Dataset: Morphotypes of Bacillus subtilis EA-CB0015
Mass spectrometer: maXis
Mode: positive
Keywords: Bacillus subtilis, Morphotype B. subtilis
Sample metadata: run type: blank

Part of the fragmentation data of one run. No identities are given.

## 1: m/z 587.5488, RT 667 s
587.542(100)
221.115(12)
315.192(10)
158.960(9)
205.046(8)
301.145(8)
148.942(7)
231.082(7)
209.002(6)
211.080(6)
195.059(6)
318.980(6)
275.139(6)
291.119(6)
313.157(6)
139.012(6)
290.963(6)
187.027(6)

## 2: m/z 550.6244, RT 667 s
550.624(100)
198.091(11)
207.100(10)
157.093(9)
335.150(9)
363.159(7)
377.142(7)
223.091(7)
124.095(7)
253.101(7)
236.993(7)
291.121(7)
298.355(7)
176.058(7)
291.086(6)
143.047(6)
156.954(6)
367.196(6)

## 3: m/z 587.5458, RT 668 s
587.548(100)
277.065(10)
169.091(8)
297.161(8)
325.163(8)
242.842(7)
264.137(7)
157.033(7)
183.011(7)
130.907(7)
287.139(7)
363.215(7)
193.084(7)
356.071(7)
259.125(6)
271.108(6)
404.098(6)
279.156(6)

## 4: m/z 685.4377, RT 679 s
685.433(100)
132.988(11)
433.011(10)
271.092(9)
195.100(7)
136.014(6)
164.083(6)
378.061(6)
223.090(6)
123.036(6)
203.062(6)
347.038(6)
104.010(6)
237.105(5)
449.249(5)
438.951(5)
275.119(5)
327.132(5)

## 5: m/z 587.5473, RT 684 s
587.544(100)
343.150(5)
176.062(4)
177.013(4)
229.124(4)
167.107(4)
241.038(4)
132.980(3)
503.255(3)
133.994(3)
217.038(3)
526.290(3)
197.124(3)
247.064(3)
255.116(3)
132.105(3)
279.118(3)
245.023(3)

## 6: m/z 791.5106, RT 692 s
587.546(100)
158.966(50)
588.547(30)
589.555(18)
226.954(15)
123.042(14)
294.933(9)
227.950(8)
282.107(7)
326.980(7)
281.134(7)
321.130(7)
264.041(7)
275.172(7)
249.985(6)
141.055(6)
311.189(6)
376.153(6)

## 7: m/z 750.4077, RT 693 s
709.379(100)
710.375(42)
711.382(39)
712.387(12)
709.314(7)
656.317(5)
309.127(5)
711.285(4)
226.951(4)
310.924(4)
693.357(4)
712.341(4)
747.402(4)
193.092(4)
198.082(3)
203.107(3)
319.223(3)
359.065(3)

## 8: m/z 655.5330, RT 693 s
587.547(100)
588.543(51)
589.551(17)
587.473(8)
265.135(7)
307.108(7)
175.030(6)
653.325(6)
499.395(6)
397.089(5)
197.127(5)
325.157(5)
347.143(5)
166.050(5)
415.142(5)
162.010(5)
321.143(4)
382.998(4)

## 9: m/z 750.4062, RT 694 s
709.379(100)
711.379(62)
710.383(42)
712.390(22)
693.351(11)
709.304(9)
331.192(5)
366.048(4)
405.278(4)
407.207(4)
694.354(4)
123.048(4)
326.143(4)
185.078(4)
215.043(4)
587.538(4)
190.103(4)
695.331(4)

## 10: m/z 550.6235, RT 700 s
550.627(100)
156.982(8)
469.007(7)
282.143(7)
547.331(7)
212.989(7)
273.031(6)
181.051(6)
345.225(6)
276.972(6)
298.345(6)
173.083(6)
178.091(6)
162.050(6)
275.176(6)
312.301(6)
447.958(6)
249.093(6)

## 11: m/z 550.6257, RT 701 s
550.632(100)
329.149(11)
275.125(8)
176.067(7)
230.983(7)
178.099(6)
189.051(6)
173.074(6)
136.072(5)
281.294(5)
313.140(5)
325.099(5)
196.111(5)
217.084(5)
305.070(5)
257.088(5)
447.272(5)
154.972(5)

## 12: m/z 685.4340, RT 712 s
685.435(100)
179.076(9)
351.981(8)
209.078(8)
287.093(8)
237.108(7)
294.120(7)
305.090(7)
264.905(7)
394.178(7)
247.148(7)
265.124(7)
424.248(7)
631.131(7)
298.018(6)
193.054(6)
239.125(6)
509.374(6)

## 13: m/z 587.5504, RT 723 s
587.543(100)
231.068(7)
184.891(7)
158.967(7)
440.099(7)
113.067(7)
176.037(7)
347.761(6)
301.164(6)
179.075(6)
283.142(6)
216.834(5)
289.943(5)
210.952(5)
217.075(5)
421.091(5)
210.055(5)
134.018(5)

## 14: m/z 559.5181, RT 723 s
559.519(100)
357.195(9)
193.086(8)
223.090(7)
184.887(6)
366.990(6)
489.142(6)
132.992(6)
227.081(6)
371.943(6)
334.080(6)
222.980(5)
349.155(5)
197.082(5)
242.887(5)
366.071(5)
515.039(5)
164.006(5)

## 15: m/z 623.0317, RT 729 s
540.005(100)
623.031(94)
477.989(33)
558.016(22)
393.973(21)
413.972(20)
415.973(19)
475.989(18)
541.001(12)
331.959(11)
289.948(11)
455.985(11)
291.938(10)
351.960(9)
395.970(8)
287.942(7)
559.014(6)
125.992(5)

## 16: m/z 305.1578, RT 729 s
305.156(100)
253.914(7)
124.026(7)
231.069(6)
269.924(6)
111.118(6)
228.077(5)
249.179(5)
248.901(5)
303.350(5)

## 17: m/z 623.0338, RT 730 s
623.032(100)
540.008(99)
477.990(58)
475.993(51)
558.019(38)
393.973(37)
413.977(31)
415.972(26)
331.951(15)
541.006(15)
311.944(13)
455.987(13)
289.939(13)
351.959(12)
395.962(10)
248.000(9)
457.983(8)
287.948(8)

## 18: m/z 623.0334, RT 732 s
540.005(100)
623.031(92)
477.991(49)
558.018(34)
475.991(25)
331.955(22)
413.975(21)
455.984(21)
415.974(19)
393.970(15)
395.960(11)
478.975(11)
289.946(10)
541.005(9)
292.924(8)
496.008(7)
311.940(7)
269.938(7)

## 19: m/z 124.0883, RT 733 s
124.088(100)
122.098(20)
106.068(7)
107.056(6)
121.090(6)

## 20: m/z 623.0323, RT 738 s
540.006(100)
623.032(99)
477.989(41)
558.019(37)
475.994(29)
393.971(23)
455.988(18)
415.972(15)
541.010(15)
331.956(13)
413.981(10)
289.944(10)
351.958(10)
457.980(7)
478.989(6)
353.960(5)
395.958(5)
292.930(5)

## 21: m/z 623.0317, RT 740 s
540.006(100)
623.032(99)
477.989(40)
558.016(36)
475.994(22)
393.971(22)
455.985(21)
413.975(18)
415.972(18)
331.956(15)
541.007(11)
269.939(9)
351.957(8)
373.964(7)
292.920(6)
289.941(6)
333.949(6)
478.985(6)

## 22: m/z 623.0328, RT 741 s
540.006(100)
623.032(87)
477.990(43)
558.015(36)
455.988(25)
393.971(22)
475.993(19)
415.973(16)
413.978(12)
541.007(12)
331.954(12)
351.961(8)
289.944(7)
457.982(7)
353.954(6)
269.940(5)
287.949(5)
290.924(5)

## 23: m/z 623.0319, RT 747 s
540.006(100)
623.031(83)
477.990(41)
558.016(37)
393.970(28)
475.996(26)
455.987(21)
413.979(17)
415.971(16)
541.006(14)
331.954(12)
351.962(9)
289.944(9)
457.985(7)
287.950(6)
395.968(6)
373.965(5)
333.953(5)

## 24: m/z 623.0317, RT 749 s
540.006(100)
623.033(83)
477.990(43)
558.018(35)
475.995(27)
393.971(25)
455.987(22)
413.978(17)
415.972(15)
331.953(13)
541.010(12)
351.960(8)
289.943(8)
457.983(7)
329.956(5)
290.926(5)
395.968(5)
291.942(5)

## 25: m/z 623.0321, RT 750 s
540.005(100)
623.032(90)
477.989(38)
558.017(34)
475.994(23)
393.971(22)
455.987(19)
415.973(15)
413.976(15)
331.952(13)
541.010(12)
351.960(10)
457.984(8)
289.943(7)
478.987(6)
287.948(5)
333.949(5)
353.957(5)

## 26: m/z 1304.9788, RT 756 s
701.964(100)
703.959(45)
683.952(36)
702.965(16)
685.951(16)
711.961(15)
681.950(14)
582.021(12)
602.024(11)
663.948(7)
684.952(5)
713.957(4)
704.965(4)
637.951(4)
701.857(4)
682.958(3)
661.957(3)
562.014(3)

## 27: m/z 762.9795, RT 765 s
677.963(100)
721.952(84)
602.030(80)
695.978(70)
739.971(68)
598.012(31)
539.999(30)
722.965(26)
678.968(21)
740.975(17)
591.954(15)
696.974(13)
705.979(13)
649.946(13)
603.040(12)
393.957(12)
647.953(11)
541.013(11)

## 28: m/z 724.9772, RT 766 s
701.963(100)
703.960(49)
683.950(39)
681.948(17)
266.915(16)
602.009(15)
622.026(14)
702.967(13)
582.020(13)
685.950(12)
711.960(12)
713.965(10)
724.976(10)
693.974(9)
583.023(9)
396.869(8)
178.020(7)
695.970(7)

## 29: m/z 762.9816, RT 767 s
677.972(100)
602.026(85)
695.977(74)
721.956(55)
540.011(34)
739.964(31)
722.970(24)
693.957(19)
647.964(19)
598.007(17)
649.951(15)
678.978(14)
740.996(13)
622.025(12)
675.976(12)
520.003(11)
282.879(11)
477.988(11)

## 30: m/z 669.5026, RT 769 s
622.032(100)
623.033(17)
539.997(11)
602.030(10)
254.891(4)
282.882(4)
478.006(4)
266.907(4)
565.645(3)
582.024(3)
641.996(3)
558.016(3)
541.013(3)
545.707(3)
265.889(3)
314.812(3)
508.777(3)
544.005(3)

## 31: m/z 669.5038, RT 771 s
622.030(100)
623.036(29)
540.009(12)
602.027(7)
624.031(7)
603.019(4)
519.998(4)
353.958(3)
393.967(3)
268.987(3)
266.899(3)
335.817(2)
347.739(2)
559.017(2)
522.783(2)
600.117(2)
285.952(2)
351.962(2)

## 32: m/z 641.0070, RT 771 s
602.016(100)
582.018(51)
603.012(48)
284.917(29)
554.251(29)
513.753(28)
622.026(28)
560.873(26)
524.726(25)
581.972(25)
497.857(24)

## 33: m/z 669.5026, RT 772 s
622.032(100)
623.031(20)
602.013(11)
540.004(7)
648.988(5)
520.004(4)
621.927(4)
450.259(4)
466.713(3)
554.668(3)
596.293(3)
640.940(3)
649.507(3)
542.724(3)
306.923(3)
196.001(3)
517.998(3)
651.977(3)

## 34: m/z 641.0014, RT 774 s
602.029(100)
603.029(21)
637.970(20)
604.029(14)
298.871(14)
458.764(13)
212.917(13)
306.954(12)
148.989(11)
384.981(11)
373.967(11)

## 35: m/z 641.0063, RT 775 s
602.019(100)
601.953(22)
603.030(22)
561.994(18)
540.003(17)
477.995(12)
641.011(12)
266.919(12)
196.002(12)
604.026(12)
455.918(11)
550.684(11)
471.727(11)
600.729(11)
374.031(11)
274.931(11)
282.874(11)
394.826(11)

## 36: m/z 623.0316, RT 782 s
540.006(100)
623.033(91)
477.990(41)
558.017(36)
393.970(29)
475.993(28)
455.988(20)
413.976(16)
331.955(14)
541.008(13)
415.973(13)
351.960(11)
289.944(8)
457.984(8)
353.954(5)
373.966(5)
478.989(5)
395.966(5)

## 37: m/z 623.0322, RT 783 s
540.006(100)
623.033(85)
477.989(37)
558.018(34)
393.971(22)
475.995(21)
455.988(20)
413.975(15)
415.973(14)
331.954(12)
541.009(12)
351.960(9)
289.943(7)
457.983(6)
291.940(5)
478.990(5)
353.956(4)
373.967(4)

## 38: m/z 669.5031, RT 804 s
622.029(100)
602.024(24)
540.003(8)
623.030(8)
624.024(7)
603.029(6)
642.001(5)
240.096(5)
501.996(5)
582.028(5)
539.952(5)
623.881(4)
498.929(4)
498.195(4)

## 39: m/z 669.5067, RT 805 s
622.030(100)
623.029(47)
540.006(20)
602.024(16)
603.051(9)
393.970(8)
477.986(8)
248.990(7)
413.961(7)
575.822(6)
455.987(5)
543.013(5)
450.209(5)
624.016(5)
648.991(5)
390.928(5)

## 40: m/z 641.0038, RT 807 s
602.022(100)
603.025(21)
622.037(11)
582.024(10)
604.029(10)
509.910(8)
273.918(8)
540.010(8)
285.087(7)
125.996(7)
494.033(6)
518.013(6)
637.979(6)
487.940(6)

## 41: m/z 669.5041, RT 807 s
622.030(100)
602.012(21)
623.042(15)
540.012(10)
477.990(7)
339.991(6)
622.620(6)
393.975(5)
246.920(5)
465.780(5)
603.037(5)
580.843(5)
621.979(5)
520.987(5)
254.966(4)
263.149(4)
311.935(4)
414.985(4)

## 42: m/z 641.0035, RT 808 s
602.020(100)
603.036(18)
582.017(12)
601.972(8)
167.940(8)
613.012(7)
539.990(7)
622.035(7)
601.927(7)
320.978(6)
517.992(6)
541.004(6)
398.017(5)
640.998(5)

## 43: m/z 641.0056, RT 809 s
602.023(100)
603.017(23)
640.997(16)
517.995(13)
582.014(13)
537.941(11)
583.031(9)
522.996(9)
540.027(8)
332.962(8)
233.003(8)
622.029(7)
507.194(6)
596.743(6)

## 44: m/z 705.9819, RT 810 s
644.008(100)
602.028(52)
705.992(27)
644.999(18)
622.040(16)
621.994(9)
603.030(7)
582.006(7)
610.697(7)
603.004(6)
411.799(5)
639.990(5)

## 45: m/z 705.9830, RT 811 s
644.007(100)
705.974(37)
602.020(16)
678.000(11)
622.026(9)
643.811(9)
645.034(9)
646.013(9)
176.046(8)
539.993(8)
637.968(6)
621.795(6)
295.003(6)
685.961(6)
354.022(6)
331.956(6)

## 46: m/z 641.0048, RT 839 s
602.024(100)
603.035(29)
641.006(18)
582.011(13)
518.010(10)
601.970(8)
97.030(7)
637.952(7)
538.009(6)
462.846(6)
522.018(5)
638.954(5)
617.981(5)
308.971(5)

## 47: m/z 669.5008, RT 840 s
622.031(100)
602.029(21)
621.981(16)
624.034(10)
623.031(9)
206.973(7)
659.983(7)
540.014(7)
519.890(6)
415.995(6)
603.007(6)
648.469(6)
470.871(6)
641.493(6)

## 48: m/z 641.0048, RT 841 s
602.025(100)
603.025(28)
582.021(14)
622.032(11)
518.001(8)
311.016(8)
359.783(7)
455.997(7)
519.014(7)
204.971(6)
310.991(6)
583.038(6)
227.997(6)
